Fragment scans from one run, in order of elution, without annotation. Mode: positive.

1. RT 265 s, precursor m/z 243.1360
109.0651 <4>; 121.0995 <4>; 122.1037 <6>; 125.0707 <3>; 130.8831 <2>; 140.9978 <4>; 149.0231 <6>; 161.0799 <3>; 183.0625 <3>; 185.0700 <3>; 188.9997 <6>; 191.1002 <4>; 194.9075 <3>; 204.1114 <4>; 211.9592 <4>; 218.9832 <3>; 243.1353 <100>

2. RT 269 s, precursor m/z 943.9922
84.0809 <9>; 182.8663 <10>; 225.1107 <12>; 257.1071 <10>; 298.0576 <10>; 305.2415 <9>; 314.9012 <22>; 340.3395 <12>; 392.7820 <10>; 408.0388 <14>; 432.8849 <10>; 442.0268 <17>; 460.7876 <14>; 496.7497 <10>; 529.3091 <10>; 625.3374 <9>; 644.3969 <10>; 731.8068 <11>; 874.9930 <14>; 898.9569 <10>; 926.5684 <12>; 943.9974 <100>

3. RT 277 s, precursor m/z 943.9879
141.0356 <9>; 167.0117 <14>; 197.1305 <6>; 249.1899 <8>; 281.1008 <9>; 299.1634 <8>; 385.0468 <7>; 429.7987 <7>; 454.8803 <7>; 464.8404 <8>; 475.7972 <8>; 500.0951 <8>; 516.9492 <7>; 656.7413 <7>; 724.0448 <8>; 766.8787 <9>; 770.0067 <7>; 834.3879 <12>; 856.4155 <13>; 862.9382 <13>; 868.7900 <8>; 943.9970 <100>

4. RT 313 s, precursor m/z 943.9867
112.0350 <15>; 141.0057 <8>; 295.1824 <9>; 300.9077 <8>; 337.1743 <8>; 384.9693 <7>; 392.7592 <10>; 435.9926 <7>; 497.0242 <7>; 501.8098 <11>; 543.9108 <8>; 558.0804 <8>; 584.7418 <13>; 630.3079 <9>; 758.0796 <8>; 790.0084 <7>; 803.8116 <7>; 814.9865 <8>; 820.9647 <8>; 821.9666 <7>; 830.4036 <8>; 943.9893 <100>

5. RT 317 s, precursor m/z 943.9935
91.0565 <6>; 164.9229 <8>; 173.9855 <6>; 217.1349 <7>; 295.1075 <6>; 307.1221 <10>; 323.1792 <6>; 367.8078 <8>; 393.0230 <10>; 525.5994 <5>; 540.0309 <6>; 572.1630 <5>; 633.6941 <5>; 658.0008 <6>; 713.8499 <6>; 740.3373 <5>; 760.8884 <5>; 779.1346 <6>; 882.9058 <6>; 886.9172 <6>; 913.9688 <9>; 943.9995 <100>

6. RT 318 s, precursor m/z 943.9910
133.0945 <10>; 188.9179 <13>; 233.1264 <7>; 346.1286 <11>; 412.7838 <9>; 421.9710 <11>; 442.1246 <9>; 451.0803 <12>; 518.0106 <9>; 534.8284 <9>; 552.7294 <8>; 561.8952 <9>; 681.7212 <9>; 688.7527 <8>; 712.4833 <8>; 738.2301 <11>; 768.5948 <12>; 773.4385 <13>; 794.9258 <11>; 882.4734 <8>; 888.8737 <8>; 943.9963 <100>

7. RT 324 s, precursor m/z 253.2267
95.0844 <11>; 150.0903 <9>; 150.9145 <5>; 155.1195 <10>; 156.0909 <13>; 177.0173 <9>; 187.0259 <9>; 233.0442 <7>; 245.0953 <8>; 253.2267 <100>

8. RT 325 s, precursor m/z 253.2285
112.9896 <9>; 115.0679 <9>; 118.0659 <8>; 149.0994 <14>; 158.0380 <10>; 193.0761 <11>; 193.1615 <9>; 213.0358 <13>; 216.0009 <8>; 217.9831 <9>; 222.0070 <14>; 234.1886 <5>; 253.2270 <100>

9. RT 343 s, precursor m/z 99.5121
78.9903 <15>; 87.0020 <23>; 88.0035 <54>; 88.0212 <10>; 89.0707 <5>; 96.0011 <13>; 97.0080 <100>; 97.1142 <6>

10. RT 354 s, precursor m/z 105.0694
103.0520 <5>; 105.0700 <100>

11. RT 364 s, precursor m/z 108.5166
77.9978 <35>; 86.0150 <19>; 87.0033 <100>; 88.0120 <23>; 96.0093 <62>; 97.0077 <21>; 98.0135 <41>

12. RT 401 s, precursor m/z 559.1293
86.0949 <6>; 124.0865 <5>; 136.0076 <3>; 163.1205 <5>; 174.8990 <5>; 223.0703 <5>; 224.0373 <6>; 227.0343 <5>; 267.0305 <7>; 285.0091 <5>; 286.0136 <5>; 295.7611 <4>; 295.8831 <5>; 355.0573 <6>; 356.0022 <5>; 356.0697 <3>; 373.0944 <5>; 375.0710 <4>; 433.0133 <4>; 463.7834 <4>; 474.7955 <4>; 559.1295 <100>

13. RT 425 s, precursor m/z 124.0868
115.9675 <5>; 124.0868 <100>

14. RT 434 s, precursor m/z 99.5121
78.9978 <10>; 88.0041 <40>; 88.9961 <9>; 90.0205 <5>; 96.8561 <3>; 97.0108 <100>; 97.0784 <4>; 98.0081 <29>

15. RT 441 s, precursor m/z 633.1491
115.0331 <3>; 190.9064 <6>; 199.0780 <2>; 210.0146 <2>; 224.0696 <3>; 267.0063 <3>; 299.0769 <2>; 305.2141 <3>; 324.9068 <3>; 357.0750 <3>; 359.0493 <3>; 395.2629 <2>; 446.7057 <3>; 454.8859 <3>; 495.7277 <3>; 509.8276 <3>; 556.8607 <2>; 611.4603 <4>; 617.5193 <3>; 623.2908 <3>; 631.4632 <3>; 633.1519 <100>

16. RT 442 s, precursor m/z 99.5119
78.9995 <19>; 87.0016 <13>; 88.0054 <38>; 97.0092 <100>; 98.0095 <28>

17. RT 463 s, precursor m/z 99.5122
78.9985 <9>; 88.0019 <17>; 89.0125 <9>; 89.9492 <8>; 90.0000 <12>; 92.9464 <7>; 97.0095 <100>; 98.0053 <29>

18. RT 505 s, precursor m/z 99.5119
78.9995 <14>; 88.0040 <100>; 97.0084 <45>

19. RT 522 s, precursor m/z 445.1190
82.9479 <8>; 87.9798 <8>; 92.0603 <7>; 149.0428 <10>; 153.0241 <6>; 167.0534 <13>; 184.8936 <8>; 190.9928 <7>; 196.9707 <7>; 216.0834 <7>; 217.0450 <6>; 223.0593 <7>; 225.0414 <22>; 239.0952 <8>; 252.1211 <7>; 283.0144 <7>; 358.9899 <7>; 359.0296 <100>; 360.0316 <23>; 429.0937 <15>; 432.0689 <7>; 443.3093 <8>

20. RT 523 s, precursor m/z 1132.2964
223.0642 <18>; 225.0444 <16>; 266.9990 <21>; 281.0518 <27>; 282.0527 <11>; 285.0084 <34>; 286.0074 <10>; 297.0780 <17>; 299.0616 <57>; 300.0586 <18>; 355.0703 <76>; 356.0713 <33>; 357.0678 <16>; 359.0289 <39>; 360.0304 <12>; 371.1018 <100>; 372.1043 <42>; 373.0974 <26>; 429.0908 <21>; 445.1203 <53>; 446.1242 <19>; 447.1244 <13>

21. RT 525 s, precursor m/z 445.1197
82.9447 <10>; 91.0579 <26>; 143.9763 <10>; 147.0670 <33>; 149.0441 <20>; 150.0489 <18>; 168.0395 <13>; 191.0016 <12>; 207.0340 <15>; 225.0433 <22>; 230.9813 <16>; 323.0193 <16>; 324.9859 <13>; 341.0260 <18>; 342.9990 <15>; 359.0276 <100>; 360.0359 <30>; 361.0260 <21>; 362.0367 <11>; 429.0894 <13>; 442.3216 <11>; 443.3055 <14>

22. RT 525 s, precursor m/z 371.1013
91.0574 <34>; 162.9076 <7>; 167.0585 <6>; 210.9856 <7>; 266.9969 <20>; 268.0038 <7>; 268.9873 <11>; 269.9783 <7>; 281.0528 <15>; 282.0566 <7>; 283.0329 <6>; 284.8035 <8>; 285.0093 <70>; 286.0081 <21>; 295.1646 <6>; 299.0663 <23>; 300.0656 <10>; 303.0196 <12>; 355.0677 <100>; 356.0660 <34>; 357.0652 <13>; 369.2589 <7>

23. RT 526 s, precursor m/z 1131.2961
149.0453 <16>; 223.0654 <19>; 225.0426 <30>; 266.9979 <17>; 281.0515 <44>; 285.0095 <47>; 286.0047 <16>; 297.0791 <14>; 299.0640 <72>; 300.0619 <23>; 341.0235 <20>; 355.0695 <100>; 356.0741 <17>; 357.0698 <20>; 359.0303 <41>; 360.0273 <23>; 371.1010 <86>; 372.1050 <34>; 373.0971 <23>; 429.0890 <36>; 445.1190 <61>; 446.1207 <17>

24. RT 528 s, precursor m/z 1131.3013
149.0455 <13>; 167.0541 <11>; 207.0320 <14>; 223.0666 <24>; 225.0398 <27>; 266.9981 <21>; 281.0483 <35>; 285.0107 <47>; 299.0620 <64>; 301.0609 <15>; 341.0190 <17>; 355.0712 <89>; 356.0685 <31>; 357.0677 <22>; 359.0291 <47>; 360.0315 <21>; 371.1018 <100>; 372.1013 <19>; 429.0991 <17>; 430.0952 <11>; 445.1226 <64>; 446.1188 <24>

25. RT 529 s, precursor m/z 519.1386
82.9368 <12>; 131.0334 <12>; 139.0755 <11>; 147.0636 <29>; 149.0463 <37>; 167.0535 <34>; 176.9872 <15>; 190.9016 <15>; 207.0305 <17>; 223.0638 <68>; 225.0427 <25>; 249.9951 <18>; 281.0536 <25>; 283.0197 <12>; 299.0601 <100>; 300.0649 <46>; 316.9669 <15>; 344.9724 <15>; 415.0578 <22>; 417.0328 <19>; 514.3575 <14>; 516.3550 <19>

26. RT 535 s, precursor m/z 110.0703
78.9995 <9>; 87.9317 <7>; 88.0037 <100>; 88.0242 <10>; 89.0016 <10>; 96.0047 <12>; 96.9310 <5>; 97.0095 <31>; 97.0814 <6>; 98.0069 <10>; 99.0662 <11>; 106.0143 <35>; 110.0739 <79>

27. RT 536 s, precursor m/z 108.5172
88.0024 <81>; 98.5131 <100>; 98.9491 <44>; 108.5159 <78>

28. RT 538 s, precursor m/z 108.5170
97.0072 <100>; 99.5115 <32>

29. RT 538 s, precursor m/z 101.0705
89.0010 <24>; 101.0696 <100>

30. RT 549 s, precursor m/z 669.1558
149.0488 <19>; 207.0325 <24>; 209.0104 <22>; 223.0603 <61>; 224.0645 <16>; 225.0437 <77>; 226.0402 <17>; 265.0240 <20>; 266.9973 <40>; 269.0038 <15>; 281.0474 <23>; 283.0268 <21>; 285.0165 <33>; 287.0085 <18>; 297.0834 <24>; 299.0620 <67>; 300.0611 <40>; 355.0700 <100>; 356.0733 <35>; 359.0286 <22>; 371.0977 <61>; 429.0930 <19>

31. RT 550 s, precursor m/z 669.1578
207.0296 <15>; 209.0119 <12>; 223.0645 <62>; 224.0589 <12>; 225.0421 <28>; 227.0267 <11>; 239.0945 <13>; 266.9991 <18>; 281.0519 <11>; 285.0085 <11>; 297.0885 <16>; 299.0617 <45>; 300.0602 <13>; 301.0591 <13>; 341.0161 <10>; 355.0693 <100>; 356.0708 <34>; 357.0678 <13>; 358.0653 <10>; 371.0986 <19>; 373.0916 <11>; 429.0879 <25>

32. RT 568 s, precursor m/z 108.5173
99.5142 <100>

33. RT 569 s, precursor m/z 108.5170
82.4344 <100>

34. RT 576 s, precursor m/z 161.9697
109.0720 <76>; 114.9566 <48>; 115.9584 <39>; 117.9776 <85>; 122.0838 <82>; 122.1017 <100>; 126.9658 <67>; 133.9706 <64>; 135.9675 <45>; 137.9782 <48>; 144.0546 <42>; 146.0832 <85>; 148.9588 <64>; 158.9695 <61>

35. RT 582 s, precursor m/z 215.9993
87.9762 <100>; 90.9538 <5>; 94.0383 <14>; 94.8984 <8>; 111.0902 <8>; 133.0855 <13>; 133.9283 <7>; 135.0905 <7>; 157.0852 <8>; 158.0869 <7>; 161.0658 <9>; 173.9884 <53>; 174.0593 <16>; 174.9592 <7>; 174.9905 <7>; 175.9323 <7>; 176.0592 <14>; 187.1194 <11>; 189.1169 <6>; 192.0016 <9>; 198.0643 <10>

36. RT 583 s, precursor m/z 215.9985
80.9457 <5>; 87.9766 <100>; 90.9766 <6>; 108.0538 <7>; 134.0715 <5>; 135.0885 <5>; 146.1136 <7>; 147.0855 <11>; 151.9311 <5>; 153.9300 <12>; 159.1010 <11>; 163.0804 <6>; 163.1163 <8>; 170.0945 <7>; 171.0415 <10>; 173.1036 <6>; 173.9640 <4>; 173.9885 <46>; 174.9953 <9>; 176.9447 <6>; 188.1154 <8>; 189.1397 <4>

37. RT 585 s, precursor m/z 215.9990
80.9483 <6>; 87.9768 <100>; 131.0461 <10>; 133.9260 <4>; 134.0302 <6>; 142.0664 <9>; 147.9933 <7>; 157.0715 <6>; 158.9610 <8>; 172.9814 <8>; 173.0568 <6>; 173.9868 <40>; 174.0540 <9>; 175.1040 <11>; 187.1233 <18>; 188.1134 <5>; 189.1120 <6>; 190.1083 <7>; 191.9997 <6>; 192.9665 <7>

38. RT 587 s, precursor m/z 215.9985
87.9768 <100>; 116.0744 <5>; 120.0786 <6>; 130.0660 <4>; 133.9272 <9>; 134.0714 <10>; 141.0555 <6>; 151.9276 <4>; 153.9243 <6>; 160.0911 <9>; 172.0939 <4>; 173.9895 <45>; 174.1027 <5>; 174.9507 <6>; 176.0100 <5>; 188.1305 <8>; 201.0608 <4>; 216.0017 <5>

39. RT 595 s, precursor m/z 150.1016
80.9468 <6>; 82.9471 <12>; 83.0603 <5>; 108.8991 <7>; 110.0556 <8>; 110.0752 <16>; 122.0809 <13>; 125.9714 <7>; 133.0720 <17>; 134.0744 <10>; 150.1038 <100>

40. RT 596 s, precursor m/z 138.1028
81.0549 <8>; 97.0758 <16>; 107.0668 <15>; 122.0965 <12>; 138.0995 <100>

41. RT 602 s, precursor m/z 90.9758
79.0000 <19>; 79.9944 <4>; 80.9936 <4>; 83.9946 <11>; 88.0037 <100>; 88.0318 <3>; 88.0569 <4>; 88.1057 <5>; 89.0017 <42>

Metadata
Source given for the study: Homo sapiens
MS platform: maXis
Study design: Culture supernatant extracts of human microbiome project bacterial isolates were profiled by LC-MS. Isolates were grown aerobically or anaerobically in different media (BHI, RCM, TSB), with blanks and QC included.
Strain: Gardnerella vaginalis JCP7719
Material: culture supernatant
Extract: SPE, 100% methanol elution
Medium: tryptic soy broth
Method: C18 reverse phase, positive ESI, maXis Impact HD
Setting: anaerobic
Dataset: HMP cultures full set
Tags: bacteria, cultures, gut
MassIVE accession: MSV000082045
